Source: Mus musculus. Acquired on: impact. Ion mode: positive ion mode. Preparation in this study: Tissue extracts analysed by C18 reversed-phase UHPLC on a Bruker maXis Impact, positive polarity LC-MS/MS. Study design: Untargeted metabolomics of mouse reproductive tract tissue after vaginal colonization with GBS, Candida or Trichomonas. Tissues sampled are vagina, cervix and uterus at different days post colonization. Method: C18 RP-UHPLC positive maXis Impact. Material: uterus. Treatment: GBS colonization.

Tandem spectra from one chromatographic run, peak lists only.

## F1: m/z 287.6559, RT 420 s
strong (>30%): 180.0805
medium (5-30%): 136.9298 154.9418 172.9497 181.0880 184.0738 188.9256 190.9638 210.9678 213.9604
weak (<5%): 104.1066 226.9386

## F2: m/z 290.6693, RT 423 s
strong (>30%): 104.1082 184.0738 216.9786
medium (5-30%): 112.9917 125.0000 131.0016 136.9315 149.0118 154.9430 172.9519 180.9559 190.9633 198.9697 228.9792

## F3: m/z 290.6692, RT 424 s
strong (>30%): 104.1072 184.0745
medium (5-30%): 112.9916 125.0012 131.0016 136.9323 139.0295 154.9426 172.9540 190.9638 198.9689 210.9701 216.9801 228.9808

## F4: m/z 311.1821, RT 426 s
strong (>30%): 104.1071 184.0740
medium (5-30%): 86.0976 112.9913 131.0026 136.9309 149.0134 180.9586 198.9687 214.9397 216.9786 228.9817 256.0039 296.0602

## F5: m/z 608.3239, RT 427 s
strong (>30%): 104.1071 184.0746 506.2931 562.3172 605.4243 606.4240 608.3243
medium (5-30%): 216.9787 465.2299 477.2337 495.2411 503.2457 510.7679 511.2681

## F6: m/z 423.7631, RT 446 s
strong (>30%): 86.0963 125.0004 163.0155 184.0739 247.0869 269.1069 287.1167 351.1866 369.1969 387.2061 419.2573
medium (5-30%): 229.0760 352.1887 388.2097

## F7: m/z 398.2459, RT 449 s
strong (>30%): 337.2076 398.2456
medium (5-30%): 86.0967 124.9994 154.9426 157.1010 163.0164 184.0730 199.1468 216.9783 331.2127 338.2088 339.2220 363.3174

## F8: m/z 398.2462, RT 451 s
strong (>30%): 398.2469
medium (5-30%): 86.0981 125.0000 154.9443 163.0191 184.0745 313.2060 331.2152 337.2050 338.2127 339.2221 357.2322
weak (<5%): 172.9537 319.1964

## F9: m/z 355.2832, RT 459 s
strong (>30%): 355.2819
medium (5-30%): 184.0731 285.1757 297.2766 303.1866 304.1893 335.1932
weak (<5%): 317.1828

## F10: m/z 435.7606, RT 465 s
strong (>30%): 86.0958 125.0003 163.0167 181.0261 184.0745 365.1672 367.1946 375.1843 379.2166 393.1923 397.2277 411.2062 415.2377 419.2504

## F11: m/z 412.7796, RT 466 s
strong (>30%): 184.0723 337.2065
medium (5-30%): 86.0959 125.0004 163.0163 216.9820 331.2170 338.2071 339.2237 355.2178 357.2286 359.2489 371.2664 371.7697

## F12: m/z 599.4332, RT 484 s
strong (>30%): 337.2045
medium (5-30%): 319.1931 338.2077 355.2145
weak (<5%): 320.1976 339.2086 356.2187

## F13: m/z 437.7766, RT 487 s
strong (>30%): 86.0975 124.9996 163.0152 184.0727 247.0842 287.1155 339.2180 351.1837 367.1895 369.1945 387.2071
medium (5-30%): 229.0741 231.0567 357.2328

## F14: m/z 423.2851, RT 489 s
strong (>30%): 423.2849
medium (5-30%): 86.0970 125.0008 163.0153 184.0732 240.9173 247.0844 331.2146 337.2044 345.2136 363.2197 371.2227 389.2400 421.3048

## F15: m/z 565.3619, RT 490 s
strong (>30%): 565.3621
weak (<5%): 104.1083 184.0719 226.9455 301.1209 426.3189 435.2985 436.3085 478.3248 479.3283 507.3591 547.3489 548.3559 563.3826

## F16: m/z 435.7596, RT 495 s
strong (>30%): 86.0962 163.0158 184.0730
medium (5-30%): 124.9983 154.9413 190.9621 264.2706 279.0907 339.2165 357.2201 367.1913 375.1828 407.1727 419.2474

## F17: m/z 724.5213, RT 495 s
strong (>30%): 184.0731 361.2726 542.4875 666.4772
medium (5-30%): 146.9820 203.1787 221.1765 266.2819 279.2665 339.2851 362.2778 364.2599 543.4918 667.4812

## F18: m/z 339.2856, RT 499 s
strong (>30%): 313.2036 331.2148 339.2853
medium (5-30%): 295.1915 314.2056 332.2170 337.1062
weak (<5%): 301.2139 333.2164

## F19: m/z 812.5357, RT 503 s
strong (>30%): 184.0729
medium (5-30%): 146.9812 185.0760 629.4719 630.4755 753.4637 754.4664 810.5930 812.5371
weak (<5%): 86.0962 627.5266 631.4777 751.5195 809.5803

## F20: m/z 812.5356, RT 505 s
strong (>30%): 184.0728
medium (5-30%): 185.0762 629.4713 630.4751 753.4633 810.5949 812.5357
weak (<5%): 86.0966 146.9817 754.4668

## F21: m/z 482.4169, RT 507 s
strong (>30%): 85.0278 480.5494 482.4161
medium (5-30%): 144.1003 184.0711 339.2216 479.3263 480.3296

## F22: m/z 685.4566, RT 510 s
strong (>30%): 685.4600
medium (5-30%): 184.0723 311.2931 317.2061 353.2280 398.3621 682.6320 683.4422 683.6342
weak (<5%): 312.2978 335.2186 337.2728 391.2406 409.2522

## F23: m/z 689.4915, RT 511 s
strong (>30%): 686.4626 687.4703 689.4896
medium (5-30%): 184.0725 353.2281 409.2545
weak (<5%): 317.2047 335.2151 337.2714 354.2321 391.2436 410.2625 685.4568 686.3353

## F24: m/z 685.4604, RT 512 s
strong (>30%): 685.4593
medium (5-30%): 311.2923 353.2263 682.6288 683.4434
weak (<5%): 184.0719 312.2976 327.2228 333.2028 335.2187 337.2732 398.3617 409.2532 683.6313

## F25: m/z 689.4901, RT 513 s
strong (>30%): 686.4607 689.4902
medium (5-30%): 184.0726 353.2276 409.2537 687.4687
weak (<5%): 317.2078 335.2133 336.2225 337.2733 354.2294 381.2945 391.2375 685.4592

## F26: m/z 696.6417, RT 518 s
strong (>30%): 311.2923
medium (5-30%): 312.2968 696.6443
weak (<5%): 184.0716 313.2957

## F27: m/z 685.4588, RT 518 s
strong (>30%): 683.4436 685.4580
medium (5-30%): 184.0717 311.2911 398.3636 682.6301
weak (<5%): 312.2998 317.2064 333.1993 335.2181 353.2340 373.2282 391.2505 683.6278

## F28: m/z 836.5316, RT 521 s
strong (>30%): 184.0721
medium (5-30%): 146.9810 185.0753 653.4697 654.4717 655.4836 777.4601 778.4654 779.4744 834.5865 836.5337
weak (<5%): 86.0960 649.5109 833.5787

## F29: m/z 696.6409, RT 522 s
strong (>30%): 311.2915
medium (5-30%): 312.2952 696.6416
weak (<5%): 184.0726 692.9674 693.4680

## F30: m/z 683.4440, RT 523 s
strong (>30%): 683.4405
medium (5-30%): 311.2936 317.2059 398.3573
weak (<5%): 184.0738 311.2462 312.2960 319.2231 333.1994 349.1974 373.2359 389.2251 681.3837 681.4267
